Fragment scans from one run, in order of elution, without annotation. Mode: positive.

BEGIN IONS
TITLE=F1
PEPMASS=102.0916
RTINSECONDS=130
60.048 100
60.085 9
102.093 64
END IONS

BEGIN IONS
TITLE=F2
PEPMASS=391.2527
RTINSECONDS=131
148.990 6
149.023 100
166.998 5
167.032 15
279.157 11
END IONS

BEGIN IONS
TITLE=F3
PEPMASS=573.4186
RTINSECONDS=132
453.184 36
471.183 1
513.250 2
513.325 10
537.440 2
541.377 1
555.445 6
573.423 100
END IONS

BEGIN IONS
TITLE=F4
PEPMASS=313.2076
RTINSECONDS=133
91.055 78
149.023 100
205.082 22
239.070 5
295.194 88
END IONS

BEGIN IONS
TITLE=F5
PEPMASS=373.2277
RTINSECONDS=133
246.237 18
263.238 31
264.246 46
271.928 19
295.188 25
295.202 100
338.270 63
355.218 29
356.103 21
356.295 29
END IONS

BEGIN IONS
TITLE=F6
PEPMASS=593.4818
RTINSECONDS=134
419.357 18
515.314 26
533.357 31
557.457 22
557.475 24
558.467 46
575.466 100
575.517 10
576.471 19
576.505 12
END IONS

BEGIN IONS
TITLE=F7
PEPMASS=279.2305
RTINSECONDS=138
98.976 100
121.028 5
149.024 86
158.995 51
159.032 75
201.046 44
205.086 8
219.053 20
219.088 17
279.234 11
END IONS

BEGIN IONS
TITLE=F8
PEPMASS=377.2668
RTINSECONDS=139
98.973 3
154.932 3
214.952 3
256.966 49
294.103 2
317.010 3
317.026 7
335.209 2
336.181 12
377.262 100
END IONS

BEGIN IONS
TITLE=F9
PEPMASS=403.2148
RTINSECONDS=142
233.231 1
277.234 1
321.216 13
343.197 4
343.218 3
385.273 1
386.300 2
403.214 100
END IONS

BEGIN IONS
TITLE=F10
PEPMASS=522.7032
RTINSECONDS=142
104.109 23
184.069 100
192.952 13
459.422 19
505.406 10
506.355 41
END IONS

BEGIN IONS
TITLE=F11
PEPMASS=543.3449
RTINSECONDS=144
104.108 6
162.946 2
240.100 2
341.309 4
459.218 5
504.811 2
506.289 2
506.364 15
513.812 4
543.346 100
END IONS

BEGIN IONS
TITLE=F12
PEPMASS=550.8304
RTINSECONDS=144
184.077 8
236.994 4
301.920 4
341.300 12
447.289 8
506.366 39
518.209 5
521.269 24
546.376 4
550.834 100
END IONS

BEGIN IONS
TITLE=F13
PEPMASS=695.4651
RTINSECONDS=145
104.105 7
459.226 5
554.339 100
554.839 16
580.552 9
605.193 8
635.457 16
695.460 21
END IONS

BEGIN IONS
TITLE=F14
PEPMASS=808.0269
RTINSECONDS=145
487.278 18
546.353 100
547.353 12
808.035 42
END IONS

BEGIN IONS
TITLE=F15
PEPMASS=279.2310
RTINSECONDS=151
98.976 100
121.028 5
149.024 76
158.997 45
159.032 61
173.052 5
201.047 46
219.054 16
219.091 14
279.229 11
END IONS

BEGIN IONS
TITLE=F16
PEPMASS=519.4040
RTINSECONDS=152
175.148 3
239.155 22
303.244 10
313.290 6
313.319 2
321.230 3
460.232 4
460.255 6
483.375 5
519.402 100
END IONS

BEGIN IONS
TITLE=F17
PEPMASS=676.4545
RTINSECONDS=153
184.072 15
616.176 44
676.456 100
END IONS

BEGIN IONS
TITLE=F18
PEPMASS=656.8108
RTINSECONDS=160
525.183 8
581.246 33
583.251 23
584.254 12
637.305 100
638.308 10
639.315 63
640.316 39
654.342 13
656.813 22
END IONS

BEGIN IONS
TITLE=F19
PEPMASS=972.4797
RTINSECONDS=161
581.245 16
637.307 100
638.312 7
654.333 25
972.485 18
END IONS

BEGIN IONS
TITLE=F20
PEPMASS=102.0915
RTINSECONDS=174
60.048 100
60.084 9
102.094 63
END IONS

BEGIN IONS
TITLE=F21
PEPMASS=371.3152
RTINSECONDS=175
88.113 31
101.064 24
129.054 69
147.066 23
250.970 24
259.193 38
260.985 14
266.996 64
355.072 86
371.312 100
END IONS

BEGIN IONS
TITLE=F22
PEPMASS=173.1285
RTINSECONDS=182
86.065 12
89.036 51
112.934 9
113.950 49
115.085 9
130.085 10
131.083 100
131.929 10
154.978 38
173.129 62
END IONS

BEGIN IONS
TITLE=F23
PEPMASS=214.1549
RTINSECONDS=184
70.066 6
113.036 34
127.086 42
127.099 6
128.087 9
155.077 23
197.126 100
END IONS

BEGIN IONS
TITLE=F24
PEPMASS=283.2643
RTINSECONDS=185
96.954 27
102.969 14
114.963 100
140.069 26
171.021 60
223.042 14
224.102 19
227.091 24
241.134 20
265.244 21
END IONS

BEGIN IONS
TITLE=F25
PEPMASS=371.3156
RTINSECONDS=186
55.057 24
71.096 16
73.040 18
101.024 63
101.061 39
111.045 23
129.057 39
259.195 41
330.240 35
371.311 100
END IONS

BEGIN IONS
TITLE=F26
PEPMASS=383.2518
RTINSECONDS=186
323.225 100
383.251 26
END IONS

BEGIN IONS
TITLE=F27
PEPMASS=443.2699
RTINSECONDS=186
309.209 26
323.225 100
383.250 28
443.267 15
END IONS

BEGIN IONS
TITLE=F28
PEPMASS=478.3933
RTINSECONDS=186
88.114 52
207.041 4
377.176 5
425.217 23
478.398 100
END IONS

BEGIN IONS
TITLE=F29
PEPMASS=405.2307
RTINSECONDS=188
81.072 3
209.151 3
253.250 3
279.230 3
322.218 4
323.227 26
327.292 10
345.221 3
345.295 6
405.227 100
END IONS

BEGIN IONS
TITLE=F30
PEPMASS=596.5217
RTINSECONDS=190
279.234 8
403.353 7
497.468 5
525.484 7
543.475 23
561.489 100
578.439 4
579.491 26
579.510 34
596.529 10
END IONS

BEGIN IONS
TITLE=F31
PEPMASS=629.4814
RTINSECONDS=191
569.418 4
627.471 3
629.478 100
END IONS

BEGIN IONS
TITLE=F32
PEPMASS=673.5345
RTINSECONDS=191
329.243 100
367.282 16
389.265 9
613.509 19
631.509 5
673.538 87
END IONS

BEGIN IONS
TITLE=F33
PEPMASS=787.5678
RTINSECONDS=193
309.209 20
383.247 7
401.257 5
443.270 69
635.493 6
653.509 4
695.512 4
727.538 29
787.563 100
END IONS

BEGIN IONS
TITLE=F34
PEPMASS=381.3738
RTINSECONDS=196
84.082 31
127.088 21
214.982 36
280.137 28
323.227 67
339.160 30
339.189 34
363.360 52
363.384 26
381.375 100
END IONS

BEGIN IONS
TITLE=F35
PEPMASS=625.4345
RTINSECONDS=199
505.356 8
521.214 3
565.204 17
565.233 5
565.346 22
567.323 6
574.796 5
607.468 11
623.439 5
625.427 100
END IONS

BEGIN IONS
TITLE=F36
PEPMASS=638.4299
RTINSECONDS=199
297.133 10
354.193 18
526.216 37
534.258 9
575.401 9
581.294 16
582.250 20
582.283 76
620.298 9
638.424 100
END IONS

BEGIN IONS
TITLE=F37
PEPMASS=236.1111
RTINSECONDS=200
158.013 6
159.065 100
180.109 9
194.089 4
194.129 6
219.120 6
236.113 51
END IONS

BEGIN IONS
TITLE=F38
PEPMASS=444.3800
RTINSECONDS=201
59.062 36
133.083 9
185.116 21
310.214 11
324.230 20
384.242 7
427.289 5
427.310 19
427.380 28
444.379 100
END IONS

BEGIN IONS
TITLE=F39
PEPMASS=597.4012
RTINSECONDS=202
219.174 100
281.254 5
319.229 8
496.183 5
544.475 8
562.450 5
562.494 33
579.495 5
580.376 11
580.509 11
END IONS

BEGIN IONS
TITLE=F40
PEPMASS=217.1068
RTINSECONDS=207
98.976 100
111.044 4
138.998 9
155.071 38
158.077 19
173.075 15
217.110 78
END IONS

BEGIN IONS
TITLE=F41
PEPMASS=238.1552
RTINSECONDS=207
59.056 34
84.082 76
98.976 42
137.037 56
154.108 42
165.124 36
196.111 31
196.137 51
221.136 49
221.157 100
END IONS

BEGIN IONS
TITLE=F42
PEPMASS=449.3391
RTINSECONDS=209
59.063 55
208.033 3
279.230 7
328.955 4
366.213 7
431.369 4
449.337 100
END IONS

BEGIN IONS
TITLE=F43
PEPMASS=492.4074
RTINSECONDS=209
102.128 100
149.017 5
251.048 12
307.103 17
307.117 7
363.173 27
391.284 7
419.237 21
475.295 35
492.410 66
END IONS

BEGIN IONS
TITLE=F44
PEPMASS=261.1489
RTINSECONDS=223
98.976 100
99.977 19
141.004 39
141.037 18
159.019 17
159.032 15
160.037 14
201.016 22
201.061 26
244.130 16
END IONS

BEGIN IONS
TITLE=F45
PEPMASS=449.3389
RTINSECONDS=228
59.062 40
389.237 2
389.253 5
389.274 3
449.340 100
END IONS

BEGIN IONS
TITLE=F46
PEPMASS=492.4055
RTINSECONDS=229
102.128 100
149.022 8
223.116 5
251.045 10
307.113 16
363.171 41
391.285 6
419.235 27
475.299 41
492.404 63
END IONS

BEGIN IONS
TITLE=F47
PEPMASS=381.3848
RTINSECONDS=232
172.939 14
172.977 12
200.973 10
260.958 16
321.019 11
339.194 11
345.323 9
363.285 9
364.285 14
381.383 100
END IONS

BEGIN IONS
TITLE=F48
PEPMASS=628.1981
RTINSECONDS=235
207.031 9
223.063 23
266.999 20
281.049 22
341.016 19
355.070 96
371.101 100
429.087 15
445.120 29
628.194 68
END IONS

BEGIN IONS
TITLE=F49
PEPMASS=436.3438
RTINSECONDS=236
113.130 2
149.022 53
167.035 11
261.144 5
271.969 5
279.159 12
391.285 46
391.312 2
419.321 7
436.344 100
END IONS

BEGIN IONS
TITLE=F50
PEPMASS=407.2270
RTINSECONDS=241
136.972 100
164.963 68
182.979 77
193.085 26
198.955 40
346.866 40
347.307 29
362.926 21
365.195 36
407.225 92
END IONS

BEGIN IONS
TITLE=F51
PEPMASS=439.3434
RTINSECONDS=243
214.953 24
258.959 16
315.307 18
319.003 32
333.323 15
351.333 41
379.324 20
395.360 13
421.311 15
439.349 100
END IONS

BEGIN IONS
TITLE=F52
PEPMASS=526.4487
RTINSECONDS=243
88.114 62
261.155 5
327.190 6
405.958 4
406.231 4
473.444 15
491.385 6
491.461 4
509.377 4
526.446 100
END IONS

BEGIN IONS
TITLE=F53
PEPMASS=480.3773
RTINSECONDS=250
88.113 11
89.116 4
153.054 8
165.090 3
265.178 6
308.228 4
392.328 4
420.359 23
462.364 18
480.379 100
END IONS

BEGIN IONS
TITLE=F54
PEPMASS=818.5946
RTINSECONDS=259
184.072 10
635.463 4
759.453 5
800.578 17
818.588 100
END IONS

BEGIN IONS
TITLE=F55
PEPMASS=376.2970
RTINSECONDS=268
256.970 10
274.942 3
293.214 4
341.255 7
341.297 8
341.317 13
356.244 9
359.268 13
359.307 12
376.295 100
END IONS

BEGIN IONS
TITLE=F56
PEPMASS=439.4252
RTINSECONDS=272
60.048 9
102.091 100
102.130 13
233.151 21
321.320 12
338.341 52
376.281 13
376.298 10
383.250 14
439.428 66
END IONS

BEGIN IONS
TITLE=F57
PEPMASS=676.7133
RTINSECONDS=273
303.304 6
304.307 5
321.316 12
322.319 10
338.342 99
339.346 100
END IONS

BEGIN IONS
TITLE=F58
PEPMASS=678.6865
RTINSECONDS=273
303.300 5
304.306 20
322.327 4
323.333 7
338.346 29
339.342 75
340.349 73
341.082 8
341.350 34
678.686 100
END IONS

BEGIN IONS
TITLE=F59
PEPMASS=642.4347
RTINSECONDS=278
239.234 15
239.255 11
385.292 38
487.332 20
505.348 76
569.256 21
625.319 100
625.379 25
625.405 57
642.430 60
END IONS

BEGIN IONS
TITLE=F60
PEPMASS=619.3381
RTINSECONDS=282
533.858 100
575.448 35
577.183 35
END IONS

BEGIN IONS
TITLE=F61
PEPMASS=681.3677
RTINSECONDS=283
223.052 5
271.206 5
279.115 6
335.178 10
453.124 11
509.186 36
565.249 34
621.311 100
681.375 4
END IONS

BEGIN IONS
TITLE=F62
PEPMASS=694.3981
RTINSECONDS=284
74.098 8
184.072 2
453.121 1
509.187 6
565.252 3
579.536 14
621.310 32
694.398 100
END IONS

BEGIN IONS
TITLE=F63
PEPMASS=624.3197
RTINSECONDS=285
224.053 2
280.120 2
455.124 3
456.134 3
510.181 2
511.189 10
512.193 14
567.256 4
568.260 9
624.320 100
END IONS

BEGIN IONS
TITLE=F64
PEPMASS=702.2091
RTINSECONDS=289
184.072 26
266.998 11
281.053 17
341.019 28
355.070 58
371.101 52
429.087 39
445.120 42
644.301 40
702.213 100
END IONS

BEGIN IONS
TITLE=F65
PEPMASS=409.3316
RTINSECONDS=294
57.074 12
149.022 52
150.027 22
179.103 14
219.139 15
307.220 23
373.313 22
379.254 13
392.290 87
409.333 100
END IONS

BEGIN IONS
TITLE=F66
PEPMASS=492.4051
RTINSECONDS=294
102.127 87
236.245 28
307.100 20
363.157 21
363.174 69
419.231 37
475.226 20
475.288 100
475.307 17
492.399 15
END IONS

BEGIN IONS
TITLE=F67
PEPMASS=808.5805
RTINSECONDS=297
184.073 12
625.513 1
749.496 2
749.534 2
790.570 23
790.621 2
808.584 100
END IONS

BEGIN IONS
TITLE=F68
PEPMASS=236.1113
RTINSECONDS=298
98.972 5
113.057 4
159.065 100
180.109 6
194.093 9
236.115 56
END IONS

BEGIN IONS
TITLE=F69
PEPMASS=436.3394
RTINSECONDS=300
149.023 100
167.034 16
271.950 8
271.972 15
275.165 11
279.165 11
391.287 55
418.352 6
419.319 24
419.363 6
END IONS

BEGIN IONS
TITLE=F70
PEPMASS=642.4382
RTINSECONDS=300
105.070 16
385.291 18
505.352 6
582.433 4
601.454 20
625.414 100
642.438 23
END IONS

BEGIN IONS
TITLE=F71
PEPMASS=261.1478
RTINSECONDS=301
98.975 100
99.980 73
139.999 23
140.963 23
158.997 65
160.037 56
201.010 35
201.064 56
226.149 22
243.163 31
END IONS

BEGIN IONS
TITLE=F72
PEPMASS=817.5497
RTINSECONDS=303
179.106 5
219.172 19
632.336 9
688.401 20
697.523 4
713.490 10
744.464 7
757.535 5
800.529 5
817.553 100
END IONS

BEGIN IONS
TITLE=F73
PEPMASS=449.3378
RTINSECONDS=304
59.064 52
125.057 3
195.091 7
449.335 100
END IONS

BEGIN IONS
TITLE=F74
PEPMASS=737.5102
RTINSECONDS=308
184.071 11
514.461 7
638.449 9
639.455 6
697.517 11
698.531 15
699.536 5
706.510 5
707.511 8
737.514 100
END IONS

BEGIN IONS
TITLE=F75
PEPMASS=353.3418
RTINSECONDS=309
57.075 5
69.072 100
127.092 6
168.077 7
197.124 8
198.178 8
270.109 24
270.124 6
285.279 32
318.155 13
END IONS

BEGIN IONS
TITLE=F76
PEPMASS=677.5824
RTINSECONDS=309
184.073 100
185.076 38
186.077 16
END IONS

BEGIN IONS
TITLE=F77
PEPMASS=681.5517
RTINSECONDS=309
468.482 4
474.469 3
498.485 17
565.266 1
621.316 2
621.340 1
622.479 29
681.553 100
END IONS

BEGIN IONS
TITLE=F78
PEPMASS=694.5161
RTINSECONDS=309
236.236 1
280.261 3
474.466 13
475.467 1
492.475 10
579.536 16
654.427 5
664.988 7
665.021 1
694.518 100
END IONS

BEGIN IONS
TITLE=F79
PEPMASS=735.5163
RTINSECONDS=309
184.074 19
552.484 28
638.438 28
675.968 44
676.472 37
677.555 33
697.497 38
697.529 100
705.512 26
706.015 19
END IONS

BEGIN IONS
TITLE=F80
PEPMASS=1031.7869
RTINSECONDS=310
198.083 1
474.465 5
694.512 8
694.540 3
697.512 1
723.526 4
837.491 3
1031.785 100
END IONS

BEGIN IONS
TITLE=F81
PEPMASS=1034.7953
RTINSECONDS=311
514.455 22
638.446 18
697.526 100
698.517 12
698.552 6
723.574 10
921.448 5
1025.920 7
1034.787 55
END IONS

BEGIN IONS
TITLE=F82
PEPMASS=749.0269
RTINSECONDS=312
540.477 21
639.468 16
664.474 20
689.484 28
697.533 24
698.537 30
719.022 31
719.041 19
723.555 36
749.022 100
END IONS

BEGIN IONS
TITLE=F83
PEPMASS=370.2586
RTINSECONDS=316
162.945 28
162.960 8
171.118 3
184.069 4
198.129 4
222.017 12
262.260 14
353.338 11
361.249 26
370.256 100
END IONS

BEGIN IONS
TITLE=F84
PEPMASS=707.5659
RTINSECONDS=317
492.471 2
494.493 1
500.481 3
524.503 15
648.492 27
707.565 100
END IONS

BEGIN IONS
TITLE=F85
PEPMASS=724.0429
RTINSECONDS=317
540.474 42
541.476 63
664.465 60
665.472 100
724.044 8
END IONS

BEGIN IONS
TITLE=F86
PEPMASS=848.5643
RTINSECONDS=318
506.484 3
665.506 6
665.527 11
665.549 5
724.540 3
789.489 16
789.520 12
818.558 9
830.569 4
848.576 100
END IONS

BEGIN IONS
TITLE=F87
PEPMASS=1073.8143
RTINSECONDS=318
540.475 6
664.470 20
723.543 100
724.543 12
1073.819 46
END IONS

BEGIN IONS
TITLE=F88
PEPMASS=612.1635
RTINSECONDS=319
207.035 13
223.066 24
281.052 100
297.082 45
355.071 73
357.063 15
371.104 5
373.086 9
595.142 25
612.167 98
END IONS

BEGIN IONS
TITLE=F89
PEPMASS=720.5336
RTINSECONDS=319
184.071 1
280.263 2
461.786 1
500.482 9
518.489 8
661.466 2
680.441 3
690.996 6
691.492 1
720.533 100
END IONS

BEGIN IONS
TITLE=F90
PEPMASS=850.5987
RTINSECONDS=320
184.073 12
667.524 3
791.459 3
791.511 4
832.586 51
850.589 100
END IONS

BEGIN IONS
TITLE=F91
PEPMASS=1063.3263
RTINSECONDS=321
184.073 23
664.441 19
665.460 24
701.536 19
701.559 51
723.551 77
724.517 35
724.545 65
725.541 27
1063.320 100
END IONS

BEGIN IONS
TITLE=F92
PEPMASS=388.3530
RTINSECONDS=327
111.044 8
129.055 23
147.063 10
241.179 7
259.188 7
328.083 6
355.068 5
371.102 8
371.318 52
388.355 100
END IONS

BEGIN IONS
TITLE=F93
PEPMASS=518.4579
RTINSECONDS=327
88.112 23
262.244 7
264.267 3
419.378 3
431.344 4
431.358 9
459.257 3
488.762 4
518.454 100
END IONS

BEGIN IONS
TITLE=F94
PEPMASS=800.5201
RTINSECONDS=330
146.981 1
184.073 3
595.469 2
595.500 1
613.519 1
617.456 15
741.448 16
800.530 100
END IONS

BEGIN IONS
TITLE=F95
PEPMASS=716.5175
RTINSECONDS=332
184.073 100
185.075 9
185.088 5
528.469 12
536.503 6
652.510 4
698.550 13
698.573 16
711.564 7
714.302 11
END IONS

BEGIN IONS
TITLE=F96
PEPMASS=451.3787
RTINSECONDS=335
165.091 16
177.092 10
247.167 6
251.160 7
279.195 10
321.244 12
335.253 9
373.302 7
409.331 28
451.375 100
END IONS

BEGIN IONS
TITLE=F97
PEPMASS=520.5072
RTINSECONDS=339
252.275 12
264.269 46
282.272 9
490.504 3
502.484 5
502.516 5
520.513 100
END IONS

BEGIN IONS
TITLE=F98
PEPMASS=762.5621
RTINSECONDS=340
184.072 13
621.488 20
704.603 2
762.564 100
END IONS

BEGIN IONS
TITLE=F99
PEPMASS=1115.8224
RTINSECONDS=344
666.475 8
666.496 9
723.566 7
725.557 88
726.561 44
778.528 5
802.514 11
802.539 5
803.533 11
1115.836 100
END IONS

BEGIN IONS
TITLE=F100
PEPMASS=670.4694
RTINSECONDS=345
105.069 19
267.272 7
395.313 11
413.326 8
533.388 20
653.438 100
670.473 77
END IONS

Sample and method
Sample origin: Homo sapiens
Run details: material: plasma
Project: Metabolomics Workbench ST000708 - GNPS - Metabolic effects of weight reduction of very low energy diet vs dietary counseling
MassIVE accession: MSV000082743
